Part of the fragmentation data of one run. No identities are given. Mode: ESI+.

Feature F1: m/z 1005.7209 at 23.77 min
masses = [725.4807, 1005.7197];
heights = [15, 999];

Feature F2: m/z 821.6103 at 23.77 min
masses = [624.4225, 651.4378, 821.6108];
heights = [43, 36, 999];

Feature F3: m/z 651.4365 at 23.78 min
masses = [227.2020, 309.2784, 651.4360];
heights = [16, 11, 999];

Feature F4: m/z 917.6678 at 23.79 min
masses = [917.6675];
heights = [999];

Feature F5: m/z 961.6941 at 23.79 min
masses = [961.6935];
heights = [999];

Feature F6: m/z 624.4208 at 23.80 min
masses = [624.4203];
heights = [999];

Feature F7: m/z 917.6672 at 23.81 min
masses = [129.9872, 226.9514, 265.9621, 917.6663];
heights = [8, 6, 8, 999];

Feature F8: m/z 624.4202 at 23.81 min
masses = [624.4205];
heights = [999];

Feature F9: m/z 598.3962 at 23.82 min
masses = [598.3972];
heights = [999];

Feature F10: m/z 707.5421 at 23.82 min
masses = [673.4490, 673.9507, 674.4525, 707.5422];
heights = [77, 63, 25, 999];

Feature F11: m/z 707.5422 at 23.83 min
masses = [226.9527, 673.4497, 673.9512, 674.4523, 674.9532, 707.5423];
heights = [8, 105, 86, 39, 12, 999];

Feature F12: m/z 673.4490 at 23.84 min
masses = [85.9981, 90.9766, 129.9874, 226.9518, 227.2008, 265.9626, 309.2787, 593.3783, 593.8765, 601.3725, 673.4495];
heights = [7, 14, 14, 26, 23, 48, 12, 8, 8, 7, 999];

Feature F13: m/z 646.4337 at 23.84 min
masses = [265.9630, 307.2636, 646.4339];
heights = [15, 12, 999];

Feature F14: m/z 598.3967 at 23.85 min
masses = [596.3844, 598.3970];
heights = [7, 999];

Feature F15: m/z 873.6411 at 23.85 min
masses = [265.9624, 873.6426];
heights = [11, 999];

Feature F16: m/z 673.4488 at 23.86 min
masses = [85.9980, 90.9765, 129.9879, 226.9512, 227.2003, 265.9626, 309.2786, 310.2819, 601.3718, 673.4485];
heights = [6, 15, 8, 24, 22, 45, 18, 7, 6, 999];

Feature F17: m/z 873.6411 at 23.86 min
masses = [90.9766, 129.9886, 226.9505, 873.6409];
heights = [9, 10, 12, 999];

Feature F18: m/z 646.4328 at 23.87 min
masses = [129.9875, 226.9532, 265.9627, 304.9735, 646.4333];
heights = [8, 9, 18, 10, 999];

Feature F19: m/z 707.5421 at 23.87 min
masses = [673.4487, 673.9496, 674.4507, 674.9536, 707.5417];
heights = [252, 196, 77, 24, 999];

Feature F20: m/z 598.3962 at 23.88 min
masses = [89.0593, 598.3962];
heights = [10, 999];

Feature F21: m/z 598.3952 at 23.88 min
masses = [89.0594, 133.0853, 188.1036, 226.9517, 598.3962];
heights = [8, 7, 6, 8, 999];

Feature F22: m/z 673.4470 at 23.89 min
masses = [90.9760, 129.9872, 226.9516, 227.2011, 265.9626, 309.2790, 401.9372, 593.3766, 673.4489];
heights = [10, 14, 19, 20, 45, 19, 9, 9, 999];

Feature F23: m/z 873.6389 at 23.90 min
masses = [90.9766, 226.9496, 265.9616, 807.5536, 873.6403];
heights = [19, 23, 19, 20, 999];

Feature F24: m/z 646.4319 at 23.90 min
masses = [129.9876, 265.9617, 304.9740, 646.4335];
heights = [18, 36, 15, 999];

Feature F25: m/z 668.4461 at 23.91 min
masses = [227.2002, 307.2640, 309.2776, 598.3987, 598.8973, 668.4464];
heights = [14, 15, 11, 14, 18, 999];

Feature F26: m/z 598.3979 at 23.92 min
masses = [89.0603, 166.0896, 596.3823, 598.3967];
heights = [6, 5, 5, 999];

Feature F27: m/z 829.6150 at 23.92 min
masses = [829.6151];
heights = [999];

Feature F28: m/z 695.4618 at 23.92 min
masses = [227.2005, 309.2772, 615.3883, 695.4620];
heights = [28, 23, 31, 999];

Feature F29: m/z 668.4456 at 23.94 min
masses = [307.2632, 598.3981, 598.8990, 668.4462];
heights = [12, 20, 10, 999];

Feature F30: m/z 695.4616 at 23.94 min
masses = [227.2008, 309.2788, 623.3867, 693.6144, 695.4618];
heights = [26, 20, 10, 14, 999];

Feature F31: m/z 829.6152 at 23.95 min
masses = [695.4665, 829.6138];
heights = [17, 999];

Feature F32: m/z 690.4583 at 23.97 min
masses = [227.2003, 309.2784, 687.9598, 690.4586];
heights = [53, 38, 12, 999];

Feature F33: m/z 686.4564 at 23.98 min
masses = [307.2617, 686.4571];
heights = [129, 999];

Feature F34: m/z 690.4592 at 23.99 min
masses = [227.2004, 307.2637, 309.2781, 690.4589];
heights = [55, 20, 27, 999];

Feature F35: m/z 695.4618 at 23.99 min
masses = [227.2005, 309.2783, 693.6113, 695.4626];
heights = [25, 15, 15, 999];

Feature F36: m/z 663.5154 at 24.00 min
masses = [598.3958, 663.5162];
heights = [72, 999];

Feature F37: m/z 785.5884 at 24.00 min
masses = [785.5887];
heights = [999];

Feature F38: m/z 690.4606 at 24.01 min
masses = [227.2001, 307.2635, 308.2668, 309.2790, 656.4477, 656.9500, 690.4594];
heights = [17, 26, 8, 11, 12, 10, 999];

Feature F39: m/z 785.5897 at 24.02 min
masses = [785.5891];
heights = [999];

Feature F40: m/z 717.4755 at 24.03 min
masses = [115.0870, 227.2006, 637.4046, 637.9025, 715.5944, 717.4750];
heights = [38, 35, 31, 36, 38, 999];

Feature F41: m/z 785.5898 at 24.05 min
masses = [717.4758, 785.5881];
heights = [44, 999];

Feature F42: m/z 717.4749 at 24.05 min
masses = [70.0648, 115.0861, 227.2015, 309.2780, 715.5485, 717.4747];
heights = [32, 32, 22, 24, 23, 999];

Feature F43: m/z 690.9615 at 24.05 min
masses = [307.2637, 690.9608];
heights = [19, 999];

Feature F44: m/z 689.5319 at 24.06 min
masses = [307.2621, 686.7976, 687.1352, 687.4652, 689.5311];
heights = [220, 186, 453, 438, 999];

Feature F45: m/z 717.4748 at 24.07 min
masses = [70.0650, 115.0866, 227.2002, 309.2790, 715.5475, 715.5984, 717.4749];
heights = [15, 12, 37, 15, 17, 13, 999];

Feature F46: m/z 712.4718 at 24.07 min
masses = [129.9874, 227.2007, 265.9626, 307.2634, 309.2780, 678.4616, 709.9750, 712.4720];
heights = [18, 58, 40, 15, 28, 19, 27, 999];

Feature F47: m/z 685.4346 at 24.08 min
masses = [685.4343];
heights = [999];

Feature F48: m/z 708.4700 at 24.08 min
masses = [307.2629, 327.0781, 383.1400, 607.3914, 663.4526, 664.4572, 687.4661, 708.4688];
heights = [238, 122, 92, 75, 121, 74, 53, 999];

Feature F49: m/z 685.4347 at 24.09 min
masses = [683.4359, 685.4344];
heights = [10, 999];

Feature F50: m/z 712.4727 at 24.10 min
masses = [227.2007, 265.9628, 304.9727, 307.2622, 309.2792, 687.4697, 712.4724];
heights = [34, 26, 11, 32, 29, 10, 999];

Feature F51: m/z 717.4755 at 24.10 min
masses = [70.0649, 115.0868, 227.2006, 309.2780, 715.5972, 717.4750];
heights = [22, 11, 25, 18, 10, 999];

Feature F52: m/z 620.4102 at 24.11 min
masses = [619.4385, 619.4902, 620.4097, 620.4938];
heights = [88, 443, 999, 173];

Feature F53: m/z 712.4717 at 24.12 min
masses = [129.9873, 227.2011, 265.9629, 307.2617, 309.2797, 712.4724];
heights = [10, 27, 21, 20, 14, 999];

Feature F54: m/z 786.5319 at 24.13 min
masses = [122.0964, 123.0985, 124.0869, 125.0900, 251.0465, 327.0783, 383.1411, 551.3297, 552.3313, 607.3905, 608.3939, 663.4526, 664.4563];
heights = [503, 41, 999, 71, 41, 246, 59, 76, 46, 169, 66, 120, 75];

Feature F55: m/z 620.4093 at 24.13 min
masses = [619.4388, 619.4906, 620.4103, 620.4948];
heights = [50, 289, 999, 120];

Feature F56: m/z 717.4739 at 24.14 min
masses = [70.0647, 227.1994, 309.2777, 645.4019, 715.5941, 717.4748];
heights = [43, 20, 24, 19, 22, 999];

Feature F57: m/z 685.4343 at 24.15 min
masses = [685.4349];
heights = [999];

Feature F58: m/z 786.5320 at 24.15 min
masses = [122.0964, 123.0978, 124.0870, 125.0900, 327.0776, 328.0810, 383.1404, 551.3263, 607.3892, 608.3945, 663.4528, 664.4564];
heights = [483, 55, 999, 76, 221, 55, 55, 89, 166, 78, 134, 55];

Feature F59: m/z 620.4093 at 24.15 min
masses = [619.4374, 619.4890, 620.4093, 620.4915];
heights = [31, 129, 999, 49];

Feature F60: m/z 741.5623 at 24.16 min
masses = [90.9767, 226.9513, 265.9610, 739.4874, 739.9872, 741.5623];
heights = [53, 162, 136, 369, 356, 999];

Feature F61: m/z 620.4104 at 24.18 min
masses = [619.4379, 619.4900, 620.4094, 620.4918];
heights = [27, 35, 999, 16];

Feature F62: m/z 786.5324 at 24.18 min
masses = [122.0965, 123.0996, 124.0870, 125.0903, 251.0461, 327.0778, 383.1408, 551.3270, 607.3901, 608.3936, 663.4515, 664.4571];
heights = [499, 42, 999, 60, 56, 216, 73, 67, 186, 67, 139, 54];

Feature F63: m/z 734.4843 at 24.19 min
masses = [74.0959, 227.2003, 307.2637, 309.2773, 731.9892, 734.4844];
heights = [48, 43, 28, 29, 32, 999];

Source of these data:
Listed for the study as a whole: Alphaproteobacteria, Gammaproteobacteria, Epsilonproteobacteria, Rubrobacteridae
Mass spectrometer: maXis
Run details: method: C18 reversed phase, positive ESI, maXis QToF; extract: acetone extract of biomass; material: bacterial cells
Study: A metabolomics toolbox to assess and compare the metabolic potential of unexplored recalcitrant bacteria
